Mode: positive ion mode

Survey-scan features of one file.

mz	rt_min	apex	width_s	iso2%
689.671	15.60	1.7e1	3	-
573.509	15.60	1.6e1	10	-
566.567	15.61	7.0e1	11	-
630.592	15.61	3.0e1	7	-
537.512	15.61	2.7e1	4	-
215.126	15.61	2.1e1	6	-
593.276	15.62	3.7e1	4	-
676.673	15.62	3.4e1	10	-
471.246	15.62	3.3e1	6	-
539.544	15.62	2.9e1	7	-
591.561	15.62	2.9e1	8	-
498.508	15.62	2.1e1	7	-
494.809	15.62	1.7e1	4	-
533.484	15.62	1.6e1	5	-
636.639	15.63	4.6e1	8	-
582.582	15.63	4.3e1	5	-
453.779	15.63	2.5e1	5	-
284.916	15.63	2.4e1	6	-
531.268	15.63	1.8e1	11	-
526.528	15.64	4.7e1	5	-
618.591	15.64	4.5e1	9	-
548.523	15.64	4.4e1	7	-
553.557	15.64	2.7e1	6	-
603.564	15.64	2.3e1	6	-
549.516	15.64	1.9e1	4	-
642.595	15.64	3.2e1	5	-
690.677	15.64	2.6e1	3	-
140.961	15.64	2.3e1	4	-
647.640	15.64	2.2e1	7	-
665.677	15.64	2.1e1	3	-
511.511	15.64	1.6e1	5	-
608.605	15.65	6.9e1	4	-
656.602	15.65	3.0e1	6	-
692.696	15.65	2.5e1	4	-
146.985	15.65	2.4e1	6	-
651.672	15.65	2.0e1	6	-
661.646	15.65	1.8e1	3	-
182.196	15.65	1.6e1	5	-
552.554	15.66	6.4e1	13	-
579.566	15.66	3.4e1	13	-
574.541	15.66	3.2e1	7	-
639.658	15.66	2.8e1	5	-
482.471	15.66	2.3e1	8	-
637.651	15.66	2.2e1	6	-
668.617	15.66	1.8e1	5	-
604.574	15.67	4.3e1	7	-
145.957	15.67	3.3e1	13	-
600.546	15.67	2.8e1	2	-
617.425	15.67	2.6e1	7	-
637.639	15.67	1.8e1	4	-
509.487	15.67	1.7e1	7	-
602.564	15.68	4.9e1	9	-
648.648	15.68	3.8e1	8	-
413.277	15.68	3.3e1	5	-
581.589	15.68	3.2e1	6	-
383.273	15.68	2.8e1	7	-
527.539	15.68	2.2e1	6	-
514.520	15.68	1.8e1	3	-
286.905	15.68	1.7e1	6	-
624.645	15.69	4.1e1	12	-
678.683	15.69	3.2e1	5	-
635.635	15.69	3.1e1	14	-
558.510	15.69	2.8e1	6	-
223.991	15.69	2.8e1	6	-
589.550	15.69	2.3e1	10	-
536.520	15.69	5.6e1	47	-
664.682	15.69	3.5e1	4	-
672.636	15.69	3.1e1	7	-
572.515	15.69	2.5e1	8	-
103.955	15.69	2.1e1	12	-
653.675	15.69	2.0e1	5	-
587.534	15.69	1.7e1	5	-
574.534	15.70	4.8e1	11	-
508.490	15.70	3.6e1	8	-
633.601	15.70	2.8e1	6	-
674.667	15.70	2.7e1	18	-
628.578	15.70	2.7e1	9	-
623.640	15.70	2.5e1	6	-
570.592	15.70	2.5e1	4	-
622.629	15.71	5.6e1	12	-
568.580	15.71	5.0e1	24	-
182.968	15.71	5.0e1	8	-
631.604	15.71	3.2e1	14	-
619.593	15.71	3.1e1	5	-
686.649	15.71	2.9e1	8	-
702.692	15.71	2.5e1	5	-
273.166	15.71	2.3e1	6	-
597.614	15.71	2.3e1	5	-
569.572	15.71	2.2e1	8	-
540.546	15.72	5.3e1	17	-
650.654	15.72	4.7e1	8	-
609.607	15.72	2.9e1	13	-
621.613	15.72	2.6e1	6	-
549.524	15.72	2.2e1	9	-
141.986	15.73	6.6e1	4	-
566.560	15.73	6.4e1	4	-
580.583	15.73	6.1e1	7	-
338.340	15.73	5.0e1	9	-
548.511	15.73	3.9e1	4	-
512.520	15.73	3.3e1	23	-
593.580	15.73	2.9e1	11	-
649.642	15.73	2.8e1	12	-
617.592	15.73	2.7e1	5	-
555.566	15.73	2.7e1	9	-
625.656	15.73	2.7e1	5	-
518.471	15.73	1.8e1	10	-
685.649	15.73	1.7e1	6	-
471.249	15.74	4.3e1	3	-
632.601	15.74	3.9e1	5	-
551.535	15.74	3.2e1	10	-
584.592	15.74	2.3e1	4	-
140.961	15.74	2.1e1	3	-
674.657	15.75	3.6e1	22	-
529.365	15.75	3.5e1	6	-
496.485	15.75	3.5e1	35	-
688.672	15.75	3.3e1	6	-
546.500	15.75	3.0e1	14	-
539.531	15.75	2.7e1	6	-
515.365	15.75	2.4e1	9	-
679.699	15.75	2.1e1	3	-
453.793	15.75	2.1e1	9	-
484.482	15.75	2.1e1	9	-
511.504	15.75	2.0e1	5	-
661.644	15.75	1.9e1	3	-
714.693	15.75	1.6e1	7	-
141.984	15.75	6.4e1	6	-
634.626	15.75	6.1e1	6	-
365.269	15.75	5.4e1	5	-
562.541	15.75	5.1e1	3	-
616.578	15.75	4.7e1	6	-
595.607	15.75	3.2e1	8	-
605.585	15.75	3.2e1	7	-
541.549	15.75	2.8e1	9	-
670.637	15.75	2.5e1	5	-
525.510	15.75	2.4e1	4	-
102.128	15.75	1.6e1	10	-
642.606	15.76	2.8e1	5	-
556.568	15.76	2.7e1	5	-
284.914	15.76	2.2e1	6	-
158.966	15.76	1.8e1	5	-
597.625	15.76	1.7e1	4	-
594.595	15.77	6.5e1	14	-
621.624	15.77	3.4e1	5	-
573.402	15.77	3.2e1	12	-
569.594	15.77	2.6e1	4	-
617.431	15.77	2.3e1	5	-
666.683	15.77	2.3e1	3	-
661.653	15.78	2.4e1	10	-
715.196	15.78	1.7e1	6	-
594.602	15.79	6.2e1	11	-
471.245	15.79	3.7e1	5	-
676.677	15.79	3.4e1	7	-
589.560	15.79	2.5e1	4	-
601.541	15.79	2.2e1	6	-
506.479	15.79	2.2e1	9	-
229.141	15.79	2.2e1	2	-
568.585	15.80	5.2e1	3	-
494.460	15.80	3.3e1	8	-
623.621	15.80	3.2e1	5	-
542.563	15.80	2.7e1	11	-
383.274	15.80	2.3e1	6	-
677.667	15.80	2.1e1	7	-
165.992	15.80	1.7e1	6	-
530.357	15.80	1.7e1	3	-
554.564	15.80	6.7e1	70	-
538.533	15.80	6.6e1	23	-
624.640	15.80	4.4e1	6	-
526.537	15.80	4.3e1	23	-
628.577	15.80	3.1e1	6	-
635.625	15.80	2.9e1	10	-
142.992	15.80	2.6e1	6	-
626.644	15.80	2.0e1	4	-
399.303	15.80	1.7e1	7	-
552.546	15.81	7.2e1	6	-
548.520	15.81	5.2e1	8	-
646.637	15.81	4.2e1	5	-
243.884	15.81	4.1e1	6	-
591.564	15.81	3.2e1	4	-
525.525	15.81	2.3e1	8	-
606.595	15.82	6.9e1	9	-
622.623	15.82	5.9e1	14	-
354.195	15.82	5.5e1	5	48
662.658	15.82	4.2e1	14	-
406.336	15.82	3.8e1	9	-
575.532	15.82	3.2e1	7	-
600.557	15.82	3.0e1	12	-
611.630	15.82	2.4e1	5	-
706.721	15.82	2.0e1	9	-
404.347	15.82	1.8e1	3	-
576.550	15.83	6.7e1	20	-
406.328	15.83	4.8e1	4	-
577.541	15.83	3.2e1	11	-
393.226	15.83	2.6e1	3	-
659.367	15.83	1.8e1	4	-
698.657	15.83	1.8e1	9	-
560.520	15.84	3.9e1	27	-
690.681	15.84	3.1e1	4	-
609.621	15.84	3.1e1	9	-
597.606	15.84	2.9e1	5	-
647.629	15.84	2.8e1	5	-
399.218	15.84	2.3e1	4	-
337.279	15.84	1.7e1	4	-
546.507	15.85	3.6e1	3	-
512.516	15.85	3.5e1	6	-
553.553	15.85	3.3e1	13	-
653.654	15.85	2.4e1	7	-
301.141	15.85	2.4e1	3	-
381.158	15.85	1.8e1	4	-
471.252	15.86	4.5e1	10	-
522.498	15.86	4.3e1	12	-
652.660	15.86	3.7e1	5	-
617.589	15.86	3.4e1	8	-
556.578	15.86	2.5e1	5	-
670.639	15.86	2.1e1	4	-
518.460	15.86	1.9e1	5	-
229.143	15.86	1.9e1	3	-
301.145	15.86	1.6e1	10	-
524.518	15.86	6.0e1	25	-
634.632	15.86	5.5e1	7	-
632.615	15.86	5.4e1	7	-
648.640	15.86	4.9e1	13	-
624.647	15.86	4.7e1	4	-
574.530	15.86	3.5e1	4	-
612.545	15.86	3.3e1	3	-
563.541	15.86	2.9e1	13	-
601.550	15.86	2.8e1	6	-
649.656	15.86	2.4e1	6	-
586.533	15.86	2.4e1	4	-
532.483	15.86	2.4e1	7	-
656.616	15.86	2.3e1	4	-
598.634	15.86	2.3e1	6	-
592.580	15.87	7.3e1	22	-
596.610	15.87	5.3e1	22	-
638.656	15.87	4.6e1	7	-
598.622	15.87	2.7e1	5	-
484.490	15.87	2.2e1	10	-
631.593	15.87	2.0e1	6	-
441.317	15.88	6.3e1	5	-
618.597	15.88	6.1e1	16	-
616.585	15.88	5.2e1	7	-
646.627	15.88	4.8e1	23	-
510.499	15.88	4.5e1	6	-
593.591	15.88	3.0e1	9	-
704.697	15.88	2.7e1	4	-
498.493	15.88	2.4e1	4	-
665.662	15.88	2.4e1	4	-
182.190	15.88	2.2e1	7	-
523.499	15.88	2.2e1	7	-
215.128	15.88	2.2e1	9	-
678.692	15.89	3.3e1	15	-
506.468	15.89	2.6e1	6	-
544.481	15.89	1.7e1	4	-
579.570	15.90	4.7e1	4	-
586.529	15.90	3.1e1	6	-
633.612	15.90	3.1e1	9	-
651.667	15.90	2.9e1	8	-
527.528	15.90	2.7e1	6	-
627.563	15.90	1.7e1	5	-
500.502	15.90	1.6e1	5	-
610.628	15.91	4.5e1	8	-
141.983	15.91	4.4e1	9	-
563.533	15.91	3.0e1	5	-
525.516	15.91	2.4e1	5	-
583.592	15.91	2.3e1	7	-
485.346	15.91	5.5e1	10	-
581.587	15.91	3.7e1	6	-
619.601	15.92	3.3e1	4	-
589.557	15.92	2.9e1	5	-
670.634	15.92	2.8e1	9	-
245.882	15.92	2.1e1	4	-
698.644	15.92	1.8e1	5	-
588.543	15.93	4.2e1	6	-
565.552	15.93	4.1e1	14	-
574.538	15.93	4.1e1	3	-
508.470	15.93	3.2e1	4	-
142.994	15.93	2.6e1	6	-
103.957	15.93	2.0e1	15	-
687.670	15.93	1.9e1	7	-
568.579	15.94	6.4e1	34	-
522.505	15.94	4.4e1	16	-
660.646	15.94	4.3e1	30	-
658.627	15.94	4.0e1	22	-
607.603	15.94	3.8e1	23	-
510.508	15.94	3.6e1	5	-
539.524	15.94	3.3e1	5	-
513.525	15.94	2.3e1	6	-
521.478	15.94	1.7e1	5	-
559.500	15.94	1.7e1	4	-
568.584	15.95	5.9e1	7	-
380.208	15.95	5.1e1	4	-
602.568	15.95	4.5e1	4	-
672.647	15.95	3.5e1	20	-
549.520	15.95	3.1e1	4	-
663.657	15.95	2.9e1	16	-
686.658	15.95	2.8e1	5	-
406.325	15.95	2.5e1	3	-
547.514	15.95	2.2e1	5	-
284.916	15.95	1.8e1	5	-
632.607	15.96	6.1e1	9	-
577.553	15.96	3.8e1	10	-
593.582	15.96	3.7e1	7	-
609.604	15.96	3.4e1	4	-
560.516	15.96	3.4e1	3	-
575.539	15.96	2.9e1	3	-
589.546	15.96	2.5e1	6	-
598.628	15.96	2.3e1	5	-
535.497	15.96	1.7e1	4	-
606.596	15.97	7.1e1	12	-
590.565	15.97	6.6e1	30	-
648.644	15.97	5.9e1	26	-
534.506	15.97	3.8e1	13	-
688.674	15.97	3.2e1	11	-
603.564	15.97	2.9e1	7	-
619.592	15.97	2.8e1	3	-
558.506	15.97	1.8e1	11	-
710.655	15.97	1.7e1	3	-
636.645	15.97	5.4e1	6	-
548.520	15.97	4.2e1	9	-
146.982	15.97	2.8e1	4	-
692.700	15.97	2.8e1	8	-
611.625	15.97	2.4e1	6	-
691.689	15.97	2.3e1	8	-
500.525	15.97	1.7e1	5	-
524.509	15.98	4.9e1	4	-
650.653	15.98	4.4e1	4	-
628.579	15.98	2.9e1	3	-
569.584	15.98	2.6e1	9	-
145.958	15.98	2.6e1	4	-
587.536	15.98	2.2e1	3	-
464.407	15.98	2.0e1	4	-
265.970	15.98	2.0e1	5	-
585.519	15.98	1.9e1	4	-
540.548	15.99	5.7e1	34	-
644.616	15.99	4.1e1	15	-
595.598	15.99	3.8e1	22	-
553.554	15.99	3.7e1	9	-
623.638	15.99	3.0e1	9	-
702.685	15.99	3.0e1	13	-
678.679	15.99	2.7e1	6	-
583.587	15.99	2.2e1	5	-
684.631	15.99	2.2e1	4	-
102.129	15.99	2.1e1	21	-
552.543	16.00	6.3e1	17	-
567.570	16.00	5.0e1	8	-
638.653	16.00	4.8e1	5	-
579.573	16.00	4.1e1	3	-
609.619	16.00	3.1e1	5	-
223.990	16.00	2.5e1	12	-
718.721	16.00	2.0e1	6	-
526.532	16.01	4.3e1	13	-
617.573	16.01	2.9e1	4	-
508.480	16.01	2.5e1	8	-
542.564	16.01	2.3e1	5	-
689.680	16.01	2.0e1	5	-
610.628	16.02	5.0e1	18	-
602.562	16.02	4.5e1	15	-
646.636	16.02	4.4e1	3	-
600.539	16.02	3.4e1	11	-
720.721	16.02	1.9e1	5	-
653.681	16.02	1.8e1	10	-
604.578	16.02	6.4e1	26	-
593.590	16.02	4.6e1	4	-
676.671	16.02	4.1e1	5	-
145.956	16.02	3.4e1	3	-
560.521	16.02	2.9e1	4	-
597.618	16.02	2.3e1	5	-
589.559	16.02	2.2e1	5	-
705.707	16.02	1.7e1	4	-
604.586	16.03	6.5e1	3	-
538.539	16.03	5.5e1	4	-
616.580	16.03	5.1e1	18	-
624.647	16.03	5.0e1	6	-
561.515	16.03	3.2e1	7	-
507.264	16.03	3.0e1	4	-
654.607	16.03	2.5e1	5	-
484.493	16.03	2.1e1	5	-
413.276	16.04	4.3e1	4	-
471.241	16.04	2.9e1	5	-
496.483	16.04	2.6e1	4	-
623.619	16.04	2.5e1	5	-
590.565	16.05	7.0e1	10	-
539.537	16.05	3.2e1	12	-
628.585	16.05	2.9e1	4	-
572.520	16.05	2.9e1	13	-
243.889	16.05	2.6e1	3	-
726.695	16.05	1.6e1	3	-
632.616	16.06	5.0e1	8	-
536.512	16.06	4.8e1	10	-
567.564	16.06	4.1e1	24	-
349.278	16.06	3.2e1	3	-
598.632	16.06	2.9e1	3	-
661.652	16.06	2.8e1	7	-
621.450	16.06	2.6e1	6	-
637.650	16.06	2.6e1	4	-
494.474	16.06	2.1e1	4	-
310.960	16.06	2.1e1	3	-
514.528	16.06	1.8e1	10	-
659.634	16.06	1.6e1	6	-
493.238	16.06	1.6e1	6	-
638.662	16.07	4.2e1	12	-
